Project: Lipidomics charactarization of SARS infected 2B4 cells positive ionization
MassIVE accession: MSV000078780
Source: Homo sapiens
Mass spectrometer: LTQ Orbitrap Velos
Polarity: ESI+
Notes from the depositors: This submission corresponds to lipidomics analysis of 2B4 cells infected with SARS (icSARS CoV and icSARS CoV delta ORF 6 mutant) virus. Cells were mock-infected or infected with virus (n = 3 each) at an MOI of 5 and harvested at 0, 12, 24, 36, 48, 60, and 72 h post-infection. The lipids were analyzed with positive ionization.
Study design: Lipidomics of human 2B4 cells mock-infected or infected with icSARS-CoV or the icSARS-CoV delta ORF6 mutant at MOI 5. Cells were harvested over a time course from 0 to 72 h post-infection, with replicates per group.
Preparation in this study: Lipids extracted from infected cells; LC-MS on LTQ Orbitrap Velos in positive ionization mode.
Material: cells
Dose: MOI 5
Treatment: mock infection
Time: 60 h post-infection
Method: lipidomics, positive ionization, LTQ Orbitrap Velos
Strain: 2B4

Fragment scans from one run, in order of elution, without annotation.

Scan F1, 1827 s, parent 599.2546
strong (>30%): 225.1551 313.2182 582.1141
medium (5-30%): 339.9441
weak (<5%): 203.1999 269.1519 543.3755 580.1493 582.7574

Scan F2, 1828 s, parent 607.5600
strong (>30%): 551.3235
medium (5-30%): 265.2214 266.2107 495.2996
weak (<5%): 247.2219 248.2087 267.2297 268.2451 298.2776 321.2625 322.2595 515.3652 532.5411 552.0416

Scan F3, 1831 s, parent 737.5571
strong (>30%): 183.9875 719.5334 720.4243
medium (5-30%): 185.0605 263.2740 475.2840 497.3866 552.4286 596.5192 601.3707 603.5743 639.5413 681.3654 702.6543 721.1661 729.0369
weak (<5%): 186.0471 301.2169 319.3862 380.3895 443.4256 467.4163 496.5346 529.4987 602.5281 613.4986 625.5506 640.5854 647.1227 650.4348 660.0982 661.4835 671.9426 677.5229 691.6541 701.5053

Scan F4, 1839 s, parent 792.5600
strong (>30%): 607.5814
medium (5-30%): 605.6139 606.6301
weak (<5%): 184.0334 608.3185 651.5456 774.5992

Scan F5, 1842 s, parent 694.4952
strong (>30%): 184.0237 607.4088
medium (5-30%): 319.3401 337.2803 514.5736 638.3730 676.4604 677.4222
weak (<5%): 185.0658 186.0644 269.9870 298.3535 301.3010 309.2577 340.0286 355.2879 426.2210 481.2937 488.3608 509.4413 516.5303 532.5051 536.4466 551.5180 560.4865 580.3955 582.3197 592.4907 621.4938 636.5146 637.4247 648.5195 658.4331 659.4804 666.4282 685.5431

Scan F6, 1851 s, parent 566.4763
strong (>30%): 298.2713 548.4750
medium (5-30%): 295.1335 316.2855 356.2197 510.3762 549.4624
weak (<5%): 184.0639 270.2368 272.2663 342.3005 440.3400 509.4328 528.3302 530.4504

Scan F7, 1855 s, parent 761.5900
strong (>30%): 183.9982
medium (5-30%): 184.9889 607.5549 743.5801
weak (<5%): 475.3681 497.3397 505.2821 506.4192 507.4407 521.4624 522.3678 523.3450 576.5083 605.5542 606.5922 620.5945 705.5017 744.5710

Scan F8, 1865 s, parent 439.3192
strong (>30%): 439.3238
medium (5-30%): 327.1379 382.3052 383.2151 421.3306
weak (<5%): 187.0528 219.1531 233.1108 243.1281 271.2363 299.2140 326.2790 350.3344 355.3190 369.3170 381.3054 384.1882 393.3119 395.3788 403.2797 411.3202 420.3500 422.3497

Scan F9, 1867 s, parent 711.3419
strong (>30%): 694.3207
medium (5-30%): 184.0056 597.3777 637.3804 655.3647 693.6859
weak (<5%): 337.2475 419.2645 475.3425 570.4541 581.3022 599.4543 692.7828 695.1302

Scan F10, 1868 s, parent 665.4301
strong (>30%): 609.3480 647.4209
medium (5-30%): 443.2541 591.3787
weak (<5%): 183.9965 499.3128 553.3278 610.0051 648.1735

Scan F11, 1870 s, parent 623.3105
strong (>30%): 267.2123 567.3209 606.2130
medium (5-30%): 321.9705 511.2787 567.9302
weak (<5%): 184.0332 249.1798 339.2941 356.9774 566.5328 604.7064

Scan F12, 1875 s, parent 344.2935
strong (>30%): 344.2946
medium (5-30%): 288.3402 298.2754 326.2122 327.1827
weak (<5%): 143.0392 158.1025 171.9617 231.2679 232.1301 240.1994 245.1471 257.3144 258.2749 270.3300 283.2401 284.2357 287.2140 289.1941 300.1943 307.1864 308.2584 309.1335 325.3199 327.9816 329.3033 330.3912

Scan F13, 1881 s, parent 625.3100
strong (>30%): 267.2141 339.2563 608.2508
medium (5-30%): 268.2064 269.1804 321.9724 323.0728 323.9622 341.3128 568.2662 569.3409 607.3143
weak (<5%): 249.1196 251.1504 265.2625 512.3364 513.2842 515.4172 517.3513 533.3701

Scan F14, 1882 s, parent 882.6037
strong (>30%): 282.9587 622.4996 864.5644
medium (5-30%): 184.0497 287.0726 558.5706 600.5533 601.5855 621.6238 623.6071 625.6844 626.3740 627.5500 683.5612 697.5526 723.6794 741.6431 795.5909 822.5261 823.7615 836.7180 846.5228 865.5692 871.6966
weak (<5%): 265.0759 309.3346 556.6025 557.5752 580.4703 709.4969 739.4915 767.6051 796.6229 838.6461 847.3759 863.3444

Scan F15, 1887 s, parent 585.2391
strong (>30%): 529.3401 568.0921
medium (5-30%): 211.1451 340.0645 341.3114 473.2623
weak (<5%): 269.2302 270.2446 297.1714 298.3138 528.4769 530.1629 549.2845 566.4790 568.7184

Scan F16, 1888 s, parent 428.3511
strong (>30%): 288.2352 299.0120 355.0650
medium (5-30%): 242.9898 270.2933 309.2505 311.2469 316.3563 318.8748 340.9724 354.0150 372.2473 409.3842 410.3692 411.2644
weak (<5%): 123.1537 141.0711 185.1041 203.1192 234.1238 244.1860 269.2309 285.2837 288.8768 297.2097 297.8448 299.7199 328.1823 352.7497 369.3306 371.3397 382.3405 386.3479 392.3343 393.3051 400.3673

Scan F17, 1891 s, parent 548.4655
strong (>30%): 270.2524 394.3871 530.4062 548.4686
medium (5-30%): 219.1102 305.1586 492.3622 531.4654
weak (<5%): 210.1363 211.1277 288.2752 376.3929 461.1910 474.4859 505.3242

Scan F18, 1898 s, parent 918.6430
strong (>30%): 565.1876 621.1960 677.2771
medium (5-30%): 399.2115 455.3272 511.3453 621.9263 733.3737 900.7849
weak (<5%): 567.4985 619.6820 622.7643 623.4727 675.9918 677.9385 678.9288 732.2651 882.7833

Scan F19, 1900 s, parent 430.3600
strong (>30%): 311.2813
medium (5-30%): 299.3679 300.2637 301.1458 342.0260 356.2891 357.1892 412.2158 413.2159
weak (<5%): 165.1148 171.2049 242.9738 244.0970 245.0861 259.1965 260.1910 271.2622 289.2650 312.3364 318.8507 320.9080 327.3453 328.2750 341.0694 343.1295 355.1595 366.4060 373.2463 374.2828 394.3777

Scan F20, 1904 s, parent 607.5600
strong (>30%): 551.3276 607.5576
medium (5-30%): 265.2076 266.2106 267.2099 268.2203 495.2789
weak (<5%): 135.0448 137.0981 149.0311 151.0555 247.1935 248.1874 249.2192 250.2567 269.2462 279.2279 321.2538 322.2647 323.2395 342.2849 532.5446 533.5314 552.3650 589.4874

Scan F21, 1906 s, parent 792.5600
strong (>30%): 607.5566
medium (5-30%): 184.0134 605.5967 606.6122 608.2120
weak (<5%): 651.5447 774.5116

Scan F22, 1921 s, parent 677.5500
strong (>30%): 184.0281 185.0276
medium (5-30%): 186.0277 621.4106 659.5576
weak (<5%): 565.3810 660.5128

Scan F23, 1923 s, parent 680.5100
strong (>30%): 184.0266
medium (5-30%): 185.0114 186.0321
weak (<5%): 500.4977 623.4656 624.3944 662.5482

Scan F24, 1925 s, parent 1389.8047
strong (>30%): 678.5946 712.6273
medium (5-30%): 561.7119 662.5144 692.7540 711.4001 714.7430 715.5876 876.4720 1327.9681 1331.1884 1354.1713 1372.1112
weak (<5%): 590.2391 861.6543 1085.4692 1114.9027

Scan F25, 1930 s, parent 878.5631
strong (>30%): 183.9982 860.6144
medium (5-30%): 536.5225 568.3175
weak (<5%): 184.8556 550.4111 554.6288 577.6295 578.5936 579.6487 603.6197 604.6752 605.6587 693.6606 698.5751 791.7576 819.5755 861.6638

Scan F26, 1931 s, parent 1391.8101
strong (>30%): 678.6439 712.7368 713.6198 714.7038 900.5273
medium (5-30%): 657.7644 680.5505 689.0740 716.6246 717.5809 727.8275 826.5519 1028.8536 1133.7644 1333.0476
weak (<5%): 512.3011 675.5240 728.6581 756.8101 800.7531 961.6011 1321.8018

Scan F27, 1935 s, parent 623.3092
strong (>30%): 567.3234
medium (5-30%): 267.2135 321.9482 511.2560 606.1394
weak (<5%): 184.0591 313.2474 339.2920 604.7268 606.8423

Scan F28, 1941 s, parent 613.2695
strong (>30%): 239.1815 596.1913
medium (5-30%): 339.9809
weak (<5%): 221.1696 327.2090 557.3469 594.8351 597.0781

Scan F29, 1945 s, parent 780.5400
strong (>30%): 184.0108 547.3846 548.3765
medium (5-30%): 184.9833 186.0084 529.3547 530.3948
weak (<5%): 408.3245 639.5253 721.6252 762.5569 763.4650

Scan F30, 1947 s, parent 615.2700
strong (>30%): 598.2240
medium (5-30%): 239.1451 240.2275 241.1773 341.1173 342.0000 597.3776
weak (<5%): 327.3197 339.9613 559.4271

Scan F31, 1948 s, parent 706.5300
strong (>30%): 184.0009
medium (5-30%): 184.9892 185.9840 339.9580 349.3206 524.0673 538.1447 552.1580 566.1601 580.1814 594.2430 608.2350 622.2420 650.3802
weak (<5%): 331.2949 468.1713 482.0928 496.0827 510.0907 636.2655 688.4240

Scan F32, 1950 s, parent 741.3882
strong (>30%): 184.0054 723.7171 724.4047
medium (5-30%): 185.0782 265.2578 303.2911 365.3597 377.3531 378.3306 600.5702 604.7330 605.6760 617.4773 682.5438 706.4193 722.8833
weak (<5%): 211.0039 247.2302 285.2579 304.3014 364.3680 367.3626 401.2700 402.3592 403.3083 421.3101 439.4414 459.3814 475.3823 477.3193 512.9632 643.5790 668.3096 678.0012 685.5452 705.6774

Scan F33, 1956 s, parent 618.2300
strong (>30%): 341.2809 342.2891 562.3729 599.5314 600.3981 601.3127
medium (5-30%): 239.2668 240.2933 241.2850 242.2433 259.2372 261.2643 264.3328 265.3198 273.3048 277.2826 279.2592 280.2572 281.2699 327.3268 333.3215 339.3708 342.9879 344.0099 419.4047 469.5023 477.3900 543.5253 544.5029 558.4547 561.3917 573.5092 574.4846 582.6584 583.6440 610.0810

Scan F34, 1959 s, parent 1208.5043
strong (>30%): 783.5729 893.4765 1190.7140
medium (5-30%): 348.1713 459.1158 604.1799 615.6016 679.6937 719.0670 727.6821 728.6906 731.6418 826.6427 839.6851 848.3448 880.6216 899.7064 948.9871 949.6443 958.3890 967.7305 975.7175 993.9668 1004.6003 1005.6838 1037.5427 1047.8224 1093.8582 1109.6311 1122.7839 1131.7804 1132.4032 1152.7894 1174.1858 1192.5138 1208.4888

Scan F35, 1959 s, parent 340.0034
strong (>30%): 265.2345 304.2968 322.3014
medium (5-30%): 81.0887 95.0782 97.0772 109.0921 121.0724 135.0724 149.0823 163.1368 247.2145 248.2204 263.0175 266.2337 269.3128 276.0128 283.1945 321.2775 323.2965
weak (<5%): 83.1076 111.0578 123.0740 125.0609 137.0723 151.1269 165.1579 177.1372 213.1869 218.9852 227.1738 241.1988 255.2124 284.1696 303.2614 305.2745

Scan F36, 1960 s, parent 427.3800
strong (>30%): 185.0743 269.1551 315.1964
medium (5-30%): 129.0003 203.0610 287.1680 297.1349
weak (<5%): 111.0377 141.1193 270.1784 341.1465 370.2370 371.1937 409.3196

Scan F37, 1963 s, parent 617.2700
strong (>30%): 600.2723
medium (5-30%): 239.1964 240.1845 241.1889 341.3322 342.0881 342.9709 599.6142
weak (<5%): 242.2035 243.2883 264.2787 267.2444 279.2725 327.2665 333.3291 340.1125 343.9864 543.5366 557.4789 561.4090 598.4042 601.0831 608.3573

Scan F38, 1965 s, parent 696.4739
strong (>30%): 516.4822 534.4814 679.4443
medium (5-30%): 262.1849 504.4668 518.4977 640.4080 678.5153
weak (<5%): 184.0147 245.1864 272.2735 311.2318 500.4097 517.1889 584.3215 633.4305 639.3986 648.4188 680.1108

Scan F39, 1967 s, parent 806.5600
strong (>30%): 183.9983 607.5828
medium (5-30%): 184.9729 605.5850 606.5868 621.5670 788.5439
weak (<5%): 186.0015 480.4092 495.3448 496.3212 535.5103 619.5704 620.6035 652.5657 665.5977 701.5063 747.4470 789.4674

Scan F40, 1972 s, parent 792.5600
strong (>30%): 607.5439
medium (5-30%): 183.9764 605.5825 606.5706
weak (<5%): 608.1731 651.5378 774.5331
